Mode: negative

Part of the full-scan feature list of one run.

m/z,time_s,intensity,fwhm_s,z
513.311,1020,9.1e1,4,-
835.524,1020,7.7e1,5,-
719.437,1020,1.5e3,4,1
685.381,1020,7.5e2,3,1
1538.013,1020,2.0e2,3,1
781.467,1020,1.0e2,4,1
837.499,1020,1.0e2,4,-
782.455,1020,8.7e1,3,-
765.437,1020,8.7e1,3,-
653.364,1020,7.5e1,4,-
571.384,1021,1.4e2,3,-
1161.884,1022,8.0e1,28,-
697.501,1022,1.7e2,7,1
669.510,1022,1.4e2,21,-
1108.874,1022,1.4e2,24,-
1092.835,1022,8.2e1,5,-
1119.860,1023,7.3e2,59,1
683.506,1023,3.0e2,28,1
1147.869,1023,2.5e2,49,1
979.784,1023,2.1e2,31,1
915.687,1023,1.5e2,11,1
1108.881,1023,1.2e2,5,-
815.607,1023,9.9e1,4,1
1049.578,1023,9.3e1,7,1
1089.837,1023,9.2e1,5,1
831.608,1023,9.0e1,4,-
1103.835,1023,8.0e1,12,1
997.799,1023,7.4e1,17,1
889.684,1023,7.3e1,15,-
981.583,1023,6.4e2,7,1
1133.858,1023,3.8e2,34,1
585.366,1023,1.7e2,4,1
951.777,1023,9.1e1,24,-
565.263,1023,9.0e1,3,-
869.498,1023,8.9e1,4,-
936.590,1023,8.6e1,7,-
984.581,1023,8.5e1,3,-
967.808,1023,8.4e1,5,-
465.326,1024,3.6e3,3,-
467.346,1024,4.2e2,4,-
585.361,1024,2.3e2,6,1
873.677,1024,1.2e2,10,1
998.587,1024,7.8e1,5,-
909.525,1025,1.6e2,10,1
875.477,1025,8.8e1,5,-
479.318,1026,1.2e3,3,1
915.674,1026,9.7e1,6,-
805.620,1026,7.5e1,4,-
573.438,1026,1.3e2,38,-
677.426,1027,9.8e1,4,1
699.503,1028,3.2e2,6,1
859.600,1028,9.7e1,8,1
697.512,1029,3.3e2,9,-
585.380,1029,8.0e1,4,-
1103.848,1029,7.1e1,4,-
1033.769,1029,6.8e1,13,-
571.380,1030,1.5e2,5,-
698.518,1030,1.8e2,8,-
481.336,1031,1.4e2,6,-
1091.842,1031,9.3e1,11,-
1101.832,1031,8.4e1,45,-
1136.853,1031,7.0e1,5,-
451.351,1032,1.5e3,3,-
115.919,1032,4.7e2,181,-
599.378,1032,1.0e2,2,-
453.358,1032,1.0e2,5,-
888.679,1032,8.1e1,5,-
982.575,1035,7.0e1,4,-
452.350,1037,1.3e2,9,1
685.498,1038,8.2e1,13,1
981.790,1038,9.3e1,44,-
684.507,1038,8.3e1,4,-
669.524,1039,1.5e3,7,1
1195.873,1039,7.2e1,19,-
1092.839,1040,8.2e1,19,-
1136.864,1040,7.0e1,20,-
806.626,1040,6.9e1,7,-
1091.834,1042,9.1e1,8,-
1103.846,1042,7.5e1,13,-
437.344,1043,9.0e1,6,-
527.450,1043,1.5e2,11,1
901.673,1044,1.1e2,14,1
1047.775,1045,7.3e1,9,1
1089.832,1045,8.6e1,41,-
793.514,1047,2.8e2,4,1
902.668,1047,7.1e1,7,-
134.898,1047,6.9e1,33,-
697.515,1048,3.9e2,9,1
845.624,1049,7.1e1,7,-
1091.847,1050,1.2e2,13,-
845.605,1050,7.9e1,9,1
819.527,1050,2.0e3,3,1
747.470,1050,4.7e2,3,1
707.441,1050,3.7e2,3,1
713.416,1050,2.7e2,3,-
667.411,1050,1.3e2,3,1
1033.776,1050,7.5e1,26,1
999.824,1051,8.4e1,5,-
479.331,1052,7.5e1,8,-
200.861,1052,7.4e1,33,-
